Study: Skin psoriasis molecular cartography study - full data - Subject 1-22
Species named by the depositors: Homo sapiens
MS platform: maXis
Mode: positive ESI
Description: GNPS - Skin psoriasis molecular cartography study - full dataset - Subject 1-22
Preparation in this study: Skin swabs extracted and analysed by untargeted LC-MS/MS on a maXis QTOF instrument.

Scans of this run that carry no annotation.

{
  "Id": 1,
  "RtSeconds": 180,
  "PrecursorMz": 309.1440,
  "mz_array": [98.9768, 118.9065, 123.0808, 139.0498, 145.0993, 149.0919, 159.9736, 163.1168, 169.0552, 169.1302, 191.1042, 202.1164, 228.0525, 234.1692, 239.0785, 249.0678, 255.0899, 265.2088, 268.8569, 273.0913, 280.0870, 282.0868, 288.1017, 292.1107, 293.2569, 306.9834, 307.1528, 309.1473],
  "intensity_array": [13, 18, 12, 24, 13, 14, 13, 15, 13, 13, 16, 14, 15, 13, 13, 14, 18, 17, 14, 15, 19, 13, 21, 13, 13, 13, 26, 100]
}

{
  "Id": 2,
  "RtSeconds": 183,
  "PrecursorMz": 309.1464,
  "mz_array": [99.0816, 111.0734, 127.0311, 139.0534, 141.0947, 147.1249, 148.1200, 149.1015, 167.0707, 169.0448, 169.0836, 171.1215, 177.0041, 185.0086, 186.0213, 193.1266, 197.1197, 211.1661, 221.1466, 227.0447, 249.0614, 263.1955, 281.0359, 287.1239, 291.1939, 293.2158, 307.1145, 309.1438],
  "intensity_array": [17, 18, 18, 16, 16, 22, 17, 20, 16, 18, 16, 19, 18, 18, 19, 18, 17, 21, 17, 17, 20, 18, 16, 18, 16, 29, 42, 100]
}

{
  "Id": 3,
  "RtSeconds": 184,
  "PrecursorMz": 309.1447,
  "mz_array": [100.0856, 103.0788, 107.0665, 127.0400, 132.9555, 133.0978, 135.1166, 137.0647, 139.0499, 142.0905, 155.1031, 158.1058, 162.9644, 163.0787, 175.1550, 187.9786, 197.1365, 204.9353, 213.0915, 237.0884, 238.0807, 273.1175, 276.1616, 289.2162, 291.1330, 291.1579, 292.1853, 309.1454],
  "intensity_array": [9, 9, 9, 8, 7, 9, 7, 7, 7, 8, 8, 9, 8, 11, 7, 8, 8, 8, 9, 8, 7, 8, 8, 7, 7, 8, 8, 100]
}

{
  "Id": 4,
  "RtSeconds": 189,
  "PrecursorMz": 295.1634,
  "mz_array": [93.0825, 96.0440, 97.0598, 98.9748, 99.0480, 113.0938, 121.0400, 121.0797, 126.0940, 139.0501, 140.0505, 153.0452, 161.0894, 165.1312, 171.1397, 175.1102, 179.0838, 183.0992, 184.1309, 191.0244, 204.1279, 209.1143, 227.0597, 231.1036, 249.0175, 277.1576, 278.1539, 278.1937],
  "intensity_array": [46, 54, 53, 48, 76, 69, 100, 55, 61, 57, 74, 55, 55, 54, 58, 53, 59, 56, 58, 51, 73, 52, 59, 56, 60, 72, 82, 47]
}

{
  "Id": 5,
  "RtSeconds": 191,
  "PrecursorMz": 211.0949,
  "mz_array": [85.0674, 89.0684, 95.0829, 101.0464, 105.0340, 109.0961, 124.0974, 125.0582, 125.1026, 135.0428, 136.1238, 149.0586, 149.0968, 150.0669, 151.0548, 151.1501, 158.0434, 167.0143, 167.0683, 175.0762, 177.1154, 183.0856, 184.0771, 191.0383, 193.1157, 195.1154, 201.9893, 211.0957],
  "intensity_array": [12, 20, 15, 17, 22, 12, 17, 17, 18, 13, 17, 18, 16, 18, 20, 18, 25, 15, 16, 20, 13, 19, 17, 14, 13, 15, 20, 100]
}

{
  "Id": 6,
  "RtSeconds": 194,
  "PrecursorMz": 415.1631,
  "mz_array": [101.0484, 152.1758, 161.0591, 165.0623, 165.0904, 169.0862, 176.0876, 189.0595, 197.1198, 209.0539, 225.1138, 226.0783, 227.0525, 233.0826, 234.0900, 237.1537, 245.0738, 245.1895, 263.0809, 307.1261, 364.8391, 379.2173, 387.1362, 397.1667, 413.2446, 413.2696, 413.3013, 415.1611],
  "intensity_array": [30, 34, 28, 30, 26, 31, 31, 30, 31, 35, 25, 28, 31, 40, 26, 30, 36, 32, 27, 29, 41, 32, 27, 27, 26, 30, 31, 100]
}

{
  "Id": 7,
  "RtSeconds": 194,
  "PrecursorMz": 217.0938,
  "mz_array": [109.0628, 111.0420, 111.0859, 119.0843, 127.0378, 137.0600, 152.1170, 173.0801, 174.9419, 175.0708, 181.1220, 181.1515, 181.8451, 183.0980, 184.1714, 198.1062, 201.1030],
  "intensity_array": [82, 64, 100, 100, 86, 68, 89, 65, 81, 57, 58, 82, 29, 79, 76, 74, 71]
}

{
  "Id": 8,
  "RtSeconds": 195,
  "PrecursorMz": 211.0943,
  "mz_array": [104.9746, 105.0311, 105.0663, 106.0357, 125.1004, 147.0816, 149.0591, 150.0279, 151.1134, 161.0920, 167.1068, 168.0822, 174.0964, 179.0040, 192.0976, 193.1543, 195.1245, 211.0961],
  "intensity_array": [19, 16, 19, 54, 26, 22, 100, 13, 21, 18, 27, 15, 10, 6, 23, 23, 13, 68]
}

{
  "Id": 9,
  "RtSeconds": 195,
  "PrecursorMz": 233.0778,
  "mz_array": [111.0441, 116.0323, 133.1000, 151.0719, 163.1524, 169.0890, 172.0747, 183.0777, 186.0919, 193.0576, 206.0897, 212.0887, 214.1783, 215.0724, 215.1453, 217.1085, 233.0807],
  "intensity_array": [12, 9, 9, 10, 15, 15, 14, 8, 9, 13, 13, 12, 13, 12, 11, 15, 100]
}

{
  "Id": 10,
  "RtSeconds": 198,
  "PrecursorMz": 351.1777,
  "mz_array": [108.0542, 109.0629, 127.0715, 133.0473, 139.0713, 140.0671, 165.0982, 169.0889, 174.1331, 179.0014, 187.1185, 192.9251, 199.0981, 208.1123, 209.0684, 224.2141, 231.1007, 233.1148, 272.1494, 277.1174, 283.0292, 293.1310, 309.1223, 311.0687, 313.1901, 333.2050, 333.2993, 351.1771],
  "intensity_array": [35, 24, 21, 21, 19, 36, 22, 19, 18, 23, 23, 23, 19, 26, 21, 20, 39, 21, 22, 21, 17, 30, 19, 25, 19, 24, 20, 100]
}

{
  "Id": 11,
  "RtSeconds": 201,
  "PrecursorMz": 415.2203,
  "mz_array": [119.0865, 135.0820, 157.0951, 167.0718, 177.1153, 203.1152, 205.0948, 215.1277, 222.0374, 231.0643, 232.8749, 233.0777, 233.1177, 234.0868, 249.1210, 255.0707, 287.0700, 288.0949, 291.1605, 303.0601, 316.1061, 361.2257, 363.1817, 363.2120, 378.1844, 395.1291, 396.1492, 397.2143],
  "intensity_array": [12, 14, 13, 23, 16, 14, 14, 14, 12, 13, 13, 100, 24, 15, 14, 14, 14, 16, 12, 15, 17, 13, 12, 14, 12, 13, 13, 13]
}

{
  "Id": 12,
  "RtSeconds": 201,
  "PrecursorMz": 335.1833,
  "mz_array": [99.0836, 107.0851, 123.0410, 123.0807, 145.0897, 150.0644, 154.0971, 156.8884, 165.0853, 171.1033, 185.8316, 191.1069, 195.0237, 207.1211, 212.0192, 221.1555, 260.1214, 271.1892, 279.1130, 281.1393, 284.1572, 298.1382, 298.2035, 299.1517, 299.1792, 300.1979, 319.1850, 335.1844],
  "intensity_array": [56, 40, 51, 60, 41, 61, 31, 18, 54, 59, 68, 39, 38, 66, 41, 62, 46, 28, 39, 45, 52, 34, 43, 51, 61, 54, 35, 100]
}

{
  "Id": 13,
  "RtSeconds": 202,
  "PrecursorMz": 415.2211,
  "mz_array": [99.0480, 109.1044, 132.0790, 132.1201, 153.0845, 172.1189, 189.0896, 193.1211, 196.1079, 205.0955, 206.1352, 207.1440, 233.0779, 234.0818, 234.1173, 245.1396, 283.0457, 284.1649, 286.1277, 295.0740, 295.2243, 321.1770, 335.1672, 349.1398, 351.2379, 359.2523, 379.2677, 407.1490],
  "intensity_array": [7, 9, 9, 9, 6, 10, 9, 8, 10, 7, 7, 8, 100, 18, 7, 7, 8, 7, 7, 7, 7, 9, 7, 9, 7, 7, 7, 7]
}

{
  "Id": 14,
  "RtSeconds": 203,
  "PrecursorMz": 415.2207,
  "mz_array": [85.0307, 95.0453, 136.8460, 155.1106, 167.0694, 167.1042, 171.1165, 181.0441, 185.1358, 196.0884, 209.1143, 221.1171, 229.1254, 230.0682, 233.0793, 234.0824, 234.1235, 235.0277, 235.0832, 345.1212, 361.2031, 363.1313, 365.2152, 370.7370, 381.2003, 395.2042, 397.2619, 399.2196],
  "intensity_array": [8, 8, 8, 10, 12, 8, 9, 8, 8, 8, 8, 8, 8, 8, 100, 18, 11, 8, 8, 8, 11, 12, 8, 9, 11, 10, 9, 8]
}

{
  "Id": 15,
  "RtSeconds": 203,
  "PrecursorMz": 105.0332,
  "mz_array": [105.0335],
  "intensity_array": [100]
}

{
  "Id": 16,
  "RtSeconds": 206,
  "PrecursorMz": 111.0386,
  "mz_array": [78.0001, 87.0054, 99.0127, 108.0211],
  "intensity_array": [82, 97, 100, 71]
}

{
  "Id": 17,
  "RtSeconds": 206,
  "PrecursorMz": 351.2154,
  "mz_array": [84.9666, 93.0691, 95.0511, 99.0421, 153.0895, 163.0787, 165.0904, 173.1062, 189.1088, 193.0355, 205.1247, 237.0986, 257.1514, 257.2088, 263.1344, 277.1073, 291.1635, 306.1897, 315.1914, 316.1768, 327.1399, 327.2370, 328.8140, 332.1714, 333.2012, 335.1781, 349.1963, 351.2126],
  "intensity_array": [18, 21, 28, 19, 21, 18, 25, 17, 24, 24, 23, 18, 19, 24, 25, 18, 24, 19, 18, 22, 25, 20, 22, 20, 19, 34, 19, 100]
}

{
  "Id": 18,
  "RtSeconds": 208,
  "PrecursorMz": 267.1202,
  "mz_array": [95.0803, 99.0481, 119.0996, 121.1039, 128.0752, 139.1065, 144.1121, 146.8913, 171.1269, 178.0214, 183.1048, 185.1089, 189.1226, 193.1158, 205.1235, 207.1385, 209.0800, 223.0815, 223.1765, 231.1009, 233.0755, 233.1119, 235.1255, 249.0885, 249.1464, 250.0761, 264.8141, 267.1173],
  "intensity_array": [19, 31, 20, 32, 32, 26, 27, 3, 25, 19, 31, 31, 29, 14, 8, 22, 21, 26, 19, 25, 26, 32, 19, 28, 22, 17, 16, 100]
}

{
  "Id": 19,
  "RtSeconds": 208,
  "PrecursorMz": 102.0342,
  "mz_array": [79.0200, 88.0223, 97.0299, 100.0339],
  "intensity_array": [33, 100, 67, 38]
}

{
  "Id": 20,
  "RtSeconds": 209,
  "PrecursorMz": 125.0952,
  "mz_array": [83.0498, 97.0971, 125.0963],
  "intensity_array": [34, 28, 100]
}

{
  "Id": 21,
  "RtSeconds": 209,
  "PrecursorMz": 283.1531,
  "mz_array": [109.0658, 109.1044, 148.1177, 153.0871, 165.0879, 183.1007, 199.0560, 200.1457, 209.1891, 210.1852, 211.1431, 219.0733, 223.1289, 223.1764, 231.0856, 236.1171, 242.1144, 243.0805, 247.1389, 248.1056, 253.0809, 261.2481, 264.1609, 265.2055, 266.1939, 267.1269, 267.1678, 281.1183],
  "intensity_array": [94, 72, 81, 100, 67, 69, 100, 53, 75, 53, 54, 67, 99, 63, 78, 94, 96, 65, 58, 63, 85, 87, 53, 71, 61, 83, 96, 96]
}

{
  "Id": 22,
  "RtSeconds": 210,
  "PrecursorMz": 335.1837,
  "mz_array": [95.0511, 107.0460, 109.1003, 135.0797, 137.0717, 155.1057, 164.0551, 167.0760, 168.0770, 170.0829, 179.0706, 181.1248, 215.0229, 219.2116, 229.1826, 271.1238, 276.2014, 281.0527, 281.1727, 283.1696, 292.0971, 299.2137, 309.1223, 318.1773, 319.1425, 320.2800, 324.0801, 335.1820],
  "intensity_array": [39, 46, 43, 41, 52, 38, 49, 51, 50, 39, 39, 33, 39, 33, 40, 30, 41, 38, 55, 35, 42, 43, 42, 42, 44, 38, 66, 100]
}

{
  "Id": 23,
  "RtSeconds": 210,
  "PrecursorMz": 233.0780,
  "mz_array": [95.0511, 109.0296, 133.0977, 139.0572, 151.0792, 175.0708, 185.8235, 185.9400, 197.1365, 198.1118, 201.1030, 217.1063, 221.0934, 222.0996],
  "intensity_array": [70, 57, 21, 65, 70, 43, 34, 48, 37, 75, 100, 9, 75, 64]
}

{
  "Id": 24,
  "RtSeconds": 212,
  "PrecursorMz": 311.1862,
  "mz_array": [95.0821, 113.0262, 119.0887, 121.0973, 125.0937, 139.0736, 144.0881, 147.1226, 153.0895, 155.1106, 165.0879, 172.1035, 183.0266, 201.0439, 202.1108, 210.0958, 213.1090, 225.0901, 239.2063, 241.0422, 245.1210, 275.2276, 292.1719, 293.1071, 293.2106, 294.1119, 295.1951, 302.1161],
  "intensity_array": [47, 53, 50, 47, 52, 43, 49, 42, 51, 43, 42, 64, 42, 43, 48, 58, 46, 62, 42, 51, 43, 52, 48, 44, 87, 54, 100, 43]
}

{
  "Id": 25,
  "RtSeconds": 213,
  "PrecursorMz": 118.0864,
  "mz_array": [95.0298, 118.0871],
  "intensity_array": [21, 100]
}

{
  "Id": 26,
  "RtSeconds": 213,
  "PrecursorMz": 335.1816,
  "mz_array": [99.0481, 107.0522, 137.0599, 137.0980, 139.0525, 167.0785, 170.0752, 173.0958, 175.1419, 177.0571, 178.1274, 209.1172, 213.0742, 253.0998, 259.0517, 279.1463, 283.0927, 283.1596, 291.1262, 291.2517, 295.1493, 299.1753, 301.1701, 317.1852, 319.1922, 333.0634, 333.1613, 335.1846],
  "intensity_array": [24, 39, 100, 30, 36, 29, 33, 37, 41, 36, 28, 40, 28, 24, 24, 24, 24, 23, 26, 25, 25, 32, 45, 29, 36, 22, 29, 67]
}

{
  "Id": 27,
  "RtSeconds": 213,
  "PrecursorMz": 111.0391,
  "mz_array": [88.0226, 91.8934, 92.0307, 97.0260, 99.0135],
  "intensity_array": [100, 16, 45, 64, 73]
}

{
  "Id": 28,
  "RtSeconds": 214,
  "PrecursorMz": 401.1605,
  "mz_array": [105.0704, 147.1154, 153.0920, 155.1478, 161.0567, 161.1324, 167.0736, 167.1068, 179.1025, 181.0472, 205.1262, 211.8427, 233.1557, 239.1325, 289.1217, 291.1907, 312.2057, 321.1308, 324.1016, 340.1279, 340.8726, 341.0855, 349.2068, 354.0715, 355.1684, 363.2349, 365.1946, 399.2240],
  "intensity_array": [44, 38, 37, 58, 46, 38, 41, 46, 42, 47, 40, 42, 55, 39, 54, 45, 44, 51, 38, 39, 46, 38, 100, 42, 42, 40, 41, 50]
}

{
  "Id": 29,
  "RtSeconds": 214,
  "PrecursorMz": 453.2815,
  "mz_array": [85.0656, 145.0610, 149.0943, 161.0950, 163.1118, 167.0734, 171.0800, 179.1078, 189.0869, 205.1218, 207.1384, 248.0993, 284.1037, 291.1262, 293.1309, 307.1576, 331.1867, 336.2199, 375.2214, 391.2622, 394.2445, 400.2074, 401.1824, 403.1039, 433.2260, 451.2246, 451.2567, 453.2800],
  "intensity_array": [18, 20, 18, 21, 20, 16, 25, 21, 18, 21, 16, 18, 20, 16, 19, 17, 17, 17, 16, 18, 20, 21, 17, 17, 16, 22, 40, 100]
}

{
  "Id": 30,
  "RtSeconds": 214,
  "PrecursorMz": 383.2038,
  "mz_array": [81.0760, 95.0821, 97.1030, 99.0421, 123.0433, 157.0154, 184.0690, 197.1115, 220.1309, 223.1675, 229.1465, 237.0313, 265.1418, 266.0771, 284.1841, 299.1621, 301.1736, 302.1921, 303.1917, 307.1506, 308.2491, 324.1803, 329.0016, 351.2157, 355.0598, 373.0642, 381.2335, 383.2066],
  "intensity_array": [69, 61, 69, 51, 46, 72, 59, 51, 40, 58, 51, 66, 85, 60, 56, 46, 43, 43, 49, 42, 43, 55, 47, 85, 46, 49, 46, 100]
}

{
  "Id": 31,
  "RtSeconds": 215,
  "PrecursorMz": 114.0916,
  "mz_array": [113.0621, 114.0727, 114.0915, 114.1109],
  "intensity_array": [34, 24, 100, 16]
}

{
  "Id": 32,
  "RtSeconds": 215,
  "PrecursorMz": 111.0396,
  "mz_array": [87.0016, 88.0226, 92.0573, 97.0274, 99.0129, 100.0815, 101.0924, 111.0420],
  "intensity_array": [71, 93, 74, 80, 85, 24, 46, 100]
}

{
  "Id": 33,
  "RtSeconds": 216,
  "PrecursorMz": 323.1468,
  "mz_array": [109.0629, 115.0770, 123.0830, 135.0774, 137.0670, 137.0973, 139.0712, 139.1158, 143.1280, 150.0668, 155.1081, 165.0317, 166.0881, 178.1327, 187.1102, 199.1485, 207.1440, 208.0692, 226.8741, 236.1292, 237.0312, 271.1750, 271.8869, 283.1227, 286.1613, 307.1976, 321.1698, 323.1466],
  "intensity_array": [23, 26, 27, 27, 27, 24, 23, 26, 29, 23, 23, 29, 25, 20, 25, 26, 29, 23, 22, 20, 20, 26, 22, 26, 20, 22, 21, 100]
}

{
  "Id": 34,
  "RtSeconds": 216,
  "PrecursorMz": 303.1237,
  "mz_array": [95.0860, 97.9688, 101.0564, 122.0376, 132.0288, 137.0589, 137.1788, 141.0687, 142.0858, 145.0968, 147.0406, 175.0735, 175.1129, 179.0838, 183.1073, 187.1292, 211.1026, 213.0451, 227.0807, 227.1227, 229.1013, 237.0863, 268.1694, 269.1404, 274.1139, 285.1735, 286.1782, 301.1631],
  "intensity_array": [10, 13, 10, 10, 9, 100, 10, 11, 9, 10, 8, 8, 11, 9, 11, 9, 9, 12, 10, 8, 9, 16, 12, 9, 10, 8, 9, 11]
}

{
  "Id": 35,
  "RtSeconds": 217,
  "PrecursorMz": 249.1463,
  "mz_array": [109.0982, 122.0947, 129.0850, 133.1023, 141.0900, 155.9908, 175.1103, 176.0560, 185.0844, 185.1142, 187.1510, 191.1152, 206.1239, 209.0568, 217.0799, 220.0925, 221.1910, 222.1233, 226.0604, 229.0833, 249.1456],
  "intensity_array": [17, 30, 32, 26, 15, 16, 18, 26, 26, 24, 15, 30, 25, 17, 20, 25, 26, 17, 22, 25, 100]
}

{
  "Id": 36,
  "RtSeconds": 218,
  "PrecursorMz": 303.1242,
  "mz_array": [95.0841, 101.0604, 109.0649, 111.0818, 111.1153, 123.0411, 137.0593, 162.0699, 165.0930, 167.1453, 180.1095, 188.0932, 189.0268, 193.1267, 204.0428, 205.1375, 223.1318, 227.1676, 235.0857, 240.1203, 241.0907, 244.1043, 249.1588, 255.1724, 258.2109, 267.2165, 269.1796, 301.1516],
  "intensity_array": [17, 17, 14, 13, 20, 19, 100, 18, 17, 14, 20, 13, 21, 15, 17, 14, 19, 15, 16, 20, 36, 14, 14, 21, 14, 18, 14, 15]
}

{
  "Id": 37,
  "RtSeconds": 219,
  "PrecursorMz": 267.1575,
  "mz_array": [111.1174, 115.0302, 122.9771, 135.0797, 155.0710, 161.0970, 161.1349, 169.0526, 173.1508, 175.1445, 181.0044, 185.1548, 189.0842, 191.1042, 191.1454, 192.1444, 195.1237, 210.0900, 221.1969, 223.1051, 226.1232, 229.0803, 231.1490, 249.1117, 249.1965, 251.1617, 258.0927, 267.1541],
  "intensity_array": [40, 53, 49, 37, 29, 33, 39, 55, 45, 52, 22, 26, 57, 25, 46, 48, 36, 45, 47, 45, 47, 33, 26, 35, 55, 33, 45, 100]
}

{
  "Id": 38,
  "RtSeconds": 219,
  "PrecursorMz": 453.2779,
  "mz_array": [124.0531, 128.0864, 161.0516, 163.1168, 190.0559, 237.1103, 239.1263, 245.1460, 251.1365, 253.1468, 254.1446, 257.1578, 267.1548, 276.0891, 293.0424, 317.1214, 323.2432, 339.0911, 360.2253, 393.1913, 419.2312, 433.2384, 435.2423, 435.2789, 437.2605, 439.1674, 451.2636, 453.2797],
  "intensity_array": [17, 23, 18, 17, 15, 17, 15, 17, 20, 19, 16, 19, 16, 16, 17, 22, 21, 16, 16, 18, 16, 17, 35, 19, 18, 23, 64, 100]
}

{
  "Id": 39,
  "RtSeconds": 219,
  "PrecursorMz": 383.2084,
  "mz_array": [83.0498, 91.0568, 97.0638, 119.0815, 123.0389, 126.1074, 135.0797, 137.0880, 140.0694, 159.1124, 177.0862, 193.0576, 194.0865, 205.1604, 207.1012, 226.1083, 235.1894, 270.0806, 323.1539, 328.1440, 329.1819, 331.1867, 338.1217, 351.2171, 367.2147, 380.0464, 381.2012, 381.2345],
  "intensity_array": [61, 98, 57, 54, 72, 71, 55, 88, 68, 54, 70, 55, 54, 61, 60, 73, 57, 76, 55, 61, 72, 55, 59, 67, 54, 77, 54, 100]
}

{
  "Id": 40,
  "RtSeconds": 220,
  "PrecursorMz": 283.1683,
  "mz_array": [107.0498, 108.0542, 141.0971, 147.0792, 147.1130, 151.0695, 165.1275, 166.1317, 180.1042, 189.1258, 195.0266, 195.0793, 201.1257, 202.1306, 208.1324, 209.1575, 231.0282, 242.1238, 243.0898, 247.1640, 249.1181, 249.1934, 265.1376, 266.1777, 267.0964, 267.1581, 281.2494, 283.1721],
  "intensity_array": [100, 22, 15, 24, 24, 20, 24, 16, 25, 54, 21, 21, 23, 17, 14, 19, 23, 29, 14, 19, 24, 19, 14, 18, 30, 15, 25, 68]
}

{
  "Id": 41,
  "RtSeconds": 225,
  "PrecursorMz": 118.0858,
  "mz_array": [100.0477, 118.0871],
  "intensity_array": [26, 100]
}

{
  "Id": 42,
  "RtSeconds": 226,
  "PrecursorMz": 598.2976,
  "mz_array": [138.0603, 141.0899, 149.0627, 156.1124, 184.0736, 205.1232, 209.0747, 212.0683, 213.0944, 220.1131, 224.0859, 249.1053, 263.0956, 266.0802, 269.1436, 317.6702, 321.1841, 337.1097, 353.1554, 369.1997, 389.1296, 399.1659, 403.1356, 426.2078, 449.2561, 455.9849, 595.3649, 598.2925],
  "intensity_array": [15, 17, 18, 17, 100, 27, 23, 15, 19, 15, 15, 18, 16, 17, 19, 17, 15, 17, 15, 17, 16, 17, 18, 16, 15, 20, 15, 60]
}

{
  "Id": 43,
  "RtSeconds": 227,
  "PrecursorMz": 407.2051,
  "mz_array": [111.0818, 143.1138, 149.0312, 163.1117, 189.0650, 204.0656, 204.1081, 215.1482, 221.1201, 233.1420, 234.1144, 237.1235, 239.1052, 245.1366, 251.1261, 251.1554, 289.1724, 329.0953, 352.2111, 369.0778, 371.1123, 374.2477, 381.1478, 389.1889, 391.2110, 394.1222, 405.1873, 407.2050],
  "intensity_array": [13, 14, 15, 14, 17, 14, 18, 21, 19, 14, 15, 18, 14, 14, 22, 16, 14, 14, 15, 14, 17, 15, 21, 14, 16, 15, 19, 100]
}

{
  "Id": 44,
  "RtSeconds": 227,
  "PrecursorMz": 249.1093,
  "mz_array": [83.0606, 97.0618, 102.0641, 108.0521, 109.0691, 125.0982, 141.0711, 149.0943, 167.1042, 189.1416, 192.0590, 193.0079, 207.1269, 213.1090, 213.1671, 225.0453, 228.1215, 229.0833, 231.1581, 233.0085, 233.1147, 235.9491, 237.0344, 246.8983],
  "intensity_array": [67, 45, 79, 74, 68, 49, 51, 80, 50, 62, 60, 17, 61, 28, 100, 63, 98, 71, 80, 54, 95, 54, 60, 45]
}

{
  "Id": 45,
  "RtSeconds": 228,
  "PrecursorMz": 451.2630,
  "mz_array": [123.0764, 183.1113, 190.1052, 191.1042, 197.0556, 199.1218, 211.0940, 212.1437, 225.1557, 227.1287, 233.0753, 266.1420, 305.1714, 323.1825, 341.1185, 345.1102, 357.1793, 371.1966, 393.2243, 395.1884, 397.2303, 420.1964, 431.1059, 432.2376, 433.2252, 449.2174, 449.2510, 451.2633],
  "intensity_array": [20, 22, 18, 21, 19, 18, 22, 19, 24, 42, 19, 22, 18, 20, 19, 25, 19, 20, 27, 19, 25, 21, 18, 18, 22, 43, 26, 100]
}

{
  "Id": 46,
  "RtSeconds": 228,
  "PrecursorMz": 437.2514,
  "mz_array": [118.0864, 130.0966, 149.0968, 164.1162, 165.0956, 211.0940, 217.0829, 225.1020, 227.0568, 232.1324, 233.0813, 249.0898, 254.0305, 257.1259, 277.0742, 281.1627, 363.2121, 377.1956, 387.1403, 395.1845, 401.1704, 403.0600, 403.2303, 417.1457, 419.0521, 435.2330, 435.2619, 437.2539],
  "intensity_array": [28, 27, 23, 25, 26, 23, 25, 24, 23, 29, 28, 25, 28, 28, 25, 26, 28, 28, 25, 25, 24, 23, 28, 24, 27, 33, 34, 100]
}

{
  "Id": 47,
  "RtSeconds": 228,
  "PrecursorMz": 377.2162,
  "mz_array": [93.0672, 97.0638, 111.0818, 123.0477, 127.1163, 129.0895, 163.1117, 181.0472, 195.1459, 198.0839, 205.0863, 215.1278, 217.1461, 223.0368, 243.0960, 245.1380, 253.0397, 271.1140, 285.1938, 315.2091, 322.0934, 323.2432, 326.2130, 341.1964, 345.2325, 359.2079, 360.2026, 360.2650],
  "intensity_array": [34, 36, 46, 33, 33, 47, 38, 44, 38, 35, 32, 36, 35, 38, 37, 58, 33, 51, 41, 34, 38, 31, 46, 41, 33, 100, 33, 41]
}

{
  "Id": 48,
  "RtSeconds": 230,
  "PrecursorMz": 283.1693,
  "mz_array": [97.1029, 107.0489, 108.0500, 123.0786, 127.0804, 127.1118, 151.0987, 153.0944, 157.1176, 164.1543, 175.1445, 183.0992, 189.1279, 191.1756, 194.0173, 221.1940, 224.1277, 231.1339, 238.1712, 247.1764, 247.1983, 247.2389, 249.1556, 262.0906, 265.1666, 268.1532, 273.1505, 283.1660],
  "intensity_array": [62, 100, 29, 38, 38, 30, 46, 36, 26, 56, 42, 29, 35, 30, 32, 37, 28, 43, 31, 39, 30, 42, 37, 45, 25, 26, 33, 95]
}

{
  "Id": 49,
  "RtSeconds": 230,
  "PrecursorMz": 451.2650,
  "mz_array": [77.0374, 97.0657, 124.0420, 135.0797, 151.1158, 199.1513, 207.1040, 217.1092, 227.1283, 231.1218, 275.1616, 279.1595, 289.1588, 295.1492, 301.1700, 333.1431, 393.2244, 395.2635, 404.2102, 407.1692, 413.2165, 413.8391, 418.2548, 431.2462, 431.2875, 433.1804, 449.2070, 449.2507],
  "intensity_array": [47, 40, 44, 42, 53, 46, 42, 42, 100, 44, 37, 40, 41, 38, 39, 41, 45, 44, 48, 39, 69, 45, 43, 43, 39, 39, 78, 99]
}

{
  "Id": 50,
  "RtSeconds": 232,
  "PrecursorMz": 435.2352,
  "mz_array": [98.0691, 120.0647, 127.0759, 165.0964, 167.0682, 193.1238, 213.1111, 217.1062, 217.7922, 227.1197, 243.0835, 257.1354, 293.2227, 306.1584, 315.0925, 315.1878, 319.0642, 323.1395, 326.1877, 336.9930, 353.2302, 375.1865, 377.2417, 381.2525, 400.2152, 401.2141, 403.2115, 435.2402],
  "intensity_array": [54, 51, 47, 56, 46, 55, 49, 46, 68, 48, 59, 48, 50, 55, 50, 50, 57, 50, 61, 46, 79, 51, 49, 47, 56, 50, 52, 100]
}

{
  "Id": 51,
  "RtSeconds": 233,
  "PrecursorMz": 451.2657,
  "mz_array": [95.9681, 109.0670, 126.1007, 127.0781, 128.0751, 129.0533, 135.0820, 153.0874, 163.1167, 168.0331, 179.1104, 184.0715, 189.1126, 213.1060, 219.2086, 227.1276, 239.1231, 245.1442, 280.1002, 287.1677, 335.1562, 335.2217, 363.2120, 370.1821, 397.2049, 417.2470, 433.2525, 451.2628],
  "intensity_array": [30, 33, 32, 28, 23, 24, 32, 24, 32, 30, 24, 24, 26, 25, 28, 27, 34, 32, 28, 23, 25, 28, 23, 26, 30, 27, 43, 100]
}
